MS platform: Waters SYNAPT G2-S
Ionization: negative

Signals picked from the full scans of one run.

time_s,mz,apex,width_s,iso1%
324,248.9081,2.7e2,8,-
324,340.8336,2.3e2,3,-
324,530.9931,2.2e2,5,-
324,269.0667,1.8e2,2,-
324,469.0249,7.4e2,5,-
324,887.4589,6.6e2,4,39
324,410.9934,6.6e2,4,-
324,138.0019,5.3e2,3,-
324,284.1611,5.2e2,9,-
324,537.0115,4.7e2,4,-
324,463.0079,4.2e2,5,-
324,364.9892,3.8e2,3,-
324,381.1066,2.1e2,3,-
324,565.0453,2.1e2,7,-
324,514.8904,1.8e2,4,-
324,459.2188,1.4e2,3,-
324,558.2295,7.4e2,3,28
324,605.0010,4.2e2,2,-
324,391.0116,3.6e2,2,-
324,946.4836,3.6e2,2,-
324,369.0287,2.4e2,4,-
324,453.0074,2.0e2,3,-
324,828.1081,1.7e2,3,-
325,395.0213,4.2e2,5,-
325,140.0172,2.6e2,4,-
325,332.0779,2.2e2,4,-
325,300.9013,2.2e2,5,-
325,184.0238,6.9e2,4,-
325,346.0551,4.6e2,5,-
325,500.9622,4.1e2,4,-
325,184.9502,3.9e2,11,-
325,379.0048,2.8e2,6,-
325,603.2718,2.7e2,5,-
325,504.0857,2.7e2,3,-
325,349.0254,2.5e2,4,-
325,256.9548,2.0e2,2,-
325,372.2134,5.4e2,3,-
325,397.0604,5.3e2,1,-
325,165.9964,4.0e2,4,-
325,284.1108,3.6e2,9,-
325,392.0492,3.2e2,9,-
325,139.0092,3.2e2,4,-
325,644.2662,2.8e2,6,-
325,455.0970,2.5e2,4,-
325,159.8936,2.1e2,7,-
325,472.1318,1.6e2,1,-
326,299.0702,2.5e2,5,-
326,168.9897,2.5e2,9,-
326,349.0880,2.2e2,6,-
326,807.4403,1.7e2,2,-
326,279.1011,7.0e2,5,-
326,244.1084,4.3e2,6,-
326,484.0479,2.9e2,13,-
326,247.1192,2.4e2,8,-
326,306.0765,2.4e2,7,-
326,252.0870,5.7e2,5,-
326,458.1564,5.1e2,3,-
326,443.1235,2.6e2,6,-
326,254.9154,2.0e2,5,-
328,589.2840,4.5e2,4,-
328,638.1874,3.3e2,9,-
328,381.2129,3.3e2,10,-
328,625.1384,2.8e2,5,-
328,658.3739,2.6e2,8,-
329,486.1096,7.2e2,5,28
329,293.1131,6.2e2,5,-
329,304.9125,4.3e2,11,-
329,263.0973,2.6e2,4,-
329,405.1409,2.3e2,12,-
329,666.2511,1.7e2,4,-
330,315.0957,5.7e2,6,-
330,534.8396,2.2e2,6,-
330,514.8920,2.1e2,3,-
330,464.1523,2.0e2,7,-
330,102.9568,2.0e2,7,-
330,694.3489,4.2e2,4,-
330,213.9984,3.6e2,2,-
330,232.9239,2.0e2,1,-
330,170.0819,1.6e2,3,-
330,443.2273,5.8e2,4,-
330,210.9497,4.9e2,8,-
330,240.0858,4.4e2,5,-
330,696.1247,3.5e2,9,-
330,244.8862,2.8e2,3,-
330,588.8963,2.7e2,5,-
330,320.8883,2.6e2,6,-
330,312.0952,2.2e2,5,-
330,387.1226,1.6e2,1,-
330,455.0944,2.6e2,7,-
331,807.1333,2.3e2,7,-
331,606.0723,4.2e2,10,-
331,658.7728,2.8e2,3,-
331,415.2010,2.4e2,2,-
331,154.9473,2.3e2,8,-
331,248.9096,2.3e2,3,-
331,406.1659,1.7e2,3,-
331,463.1493,7.1e2,4,-
331,897.4001,3.7e2,4,-
331,459.2213,2.9e2,7,-
331,633.1235,2.8e2,3,-
331,324.8617,2.1e2,8,-
331,576.2432,1.6e2,2,-
332,370.0671,7.5e2,2,-
332,716.1073,5.2e2,3,-
332,124.0069,2.9e2,3,-
332,144.9593,2.4e2,16,-
332,274.8853,2.0e2,2,-
332,485.2379,1.4e2,2,-
332,695.1271,6.5e2,3,-
332,213.0048,6.4e2,5,-
332,452.9205,6.2e2,9,-
332,392.0500,5.1e2,1,-
332,337.1491,4.2e2,3,-
332,628.8454,3.1e2,2,-
332,373.1149,2.2e2,3,-
332,414.1973,1.8e2,4,-
332,501.2661,4.6e2,4,-
332,549.7891,3.5e2,3,-
332,480.1163,2.9e2,2,-
332,159.8943,1.8e2,4,-
332,918.8806,1.6e2,1,-
332,738.0891,4.0e2,5,-
332,184.8760,3.6e2,3,-
332,279.9892,3.3e2,5,-
332,284.1102,3.0e2,5,-
332,426.9219,2.7e2,4,-
332,433.1071,2.7e2,2,-
332,102.9569,2.6e2,3,-
332,871.4952,2.1e2,2,-
332,187.0884,1.8e2,2,-
332,458.1579,6.9e2,2,-
332,466.8517,5.0e2,2,-
332,320.8854,4.7e2,6,-
332,479.1145,4.7e2,2,-
332,411.1255,4.6e2,3,-
332,446.9039,3.3e2,4,-
332,403.0879,2.9e2,4,-
332,195.9132,2.7e2,13,-
332,396.8894,2.4e2,7,-
332,462.8760,2.0e2,1,-
332,156.8941,1.9e2,2,-
332,260.9156,1.7e2,2,-
332,228.9596,1.6e2,3,-
333,549.2851,7.4e2,3,-
333,378.9171,6.7e2,9,-
333,440.1100,5.4e2,3,-
333,134.8655,3.1e2,13,-
333,1121.5578,2.5e2,2,-
333,269.0675,1.8e2,4,-
333,514.2609,3.5e2,3,-
333,448.0034,3.0e2,13,-
333,324.9237,2.4e2,9,-
333,930.4996,2.3e2,3,-
333,986.4822,2.2e2,3,-
333,339.8655,2.1e2,2,-
333,548.1266,1.8e2,3,-
333,820.4617,1.7e2,2,-
333,560.2756,5.2e2,2,-
333,272.8820,3.1e2,6,-
333,192.9296,2.7e2,3,-
333,243.1705,2.4e2,2,-
333,368.8908,2.2e2,9,-
333,511.3229,2.1e2,3,-
333,80.9654,1.9e2,3,-
333,201.1124,1.9e2,2,-
333,247.1184,1.7e2,5,-
334,542.2934,4.4e2,3,-
334,896.8883,3.5e2,2,-
334,443.1222,3.4e2,4,-
334,466.8536,2.7e2,6,-
334,612.3701,5.9e2,3,-
334,395.2059,5.1e2,6,-
334,588.8953,3.3e2,6,-
334,196.9200,3.0e2,2,-
334,206.9727,2.3e2,5,-
334,256.9541,2.3e2,4,-
335,238.9320,3.5e2,6,-
335,738.8288,3.0e2,4,100
335,684.1400,3.3e2,3,-
335,565.0492,2.2e2,1,-
335,151.9223,1.8e2,1,-
335,552.0811,4.5e2,4,-
335,197.0470,3.4e2,8,-
335,892.4489,2.8e2,2,-
335,620.0708,2.3e2,2,-
335,484.0457,2.2e2,7,-
336,218.9817,4.7e2,16,-
336,582.3588,4.0e2,5,-
336,240.0844,3.6e2,11,-
336,918.8821,3.6e2,2,-
336,570.0933,3.5e2,7,-
336,446.9042,3.4e2,3,-
336,289.8841,3.1e2,4,-
336,219.5623,3.0e2,2,-
336,277.9767,3.0e2,5,-
336,114.9897,2.0e2,5,-
336,290.0637,5.2e2,7,-
336,766.3700,5.0e2,12,-
336,179.0542,4.8e2,3,-
336,165.9967,4.6e2,4,-
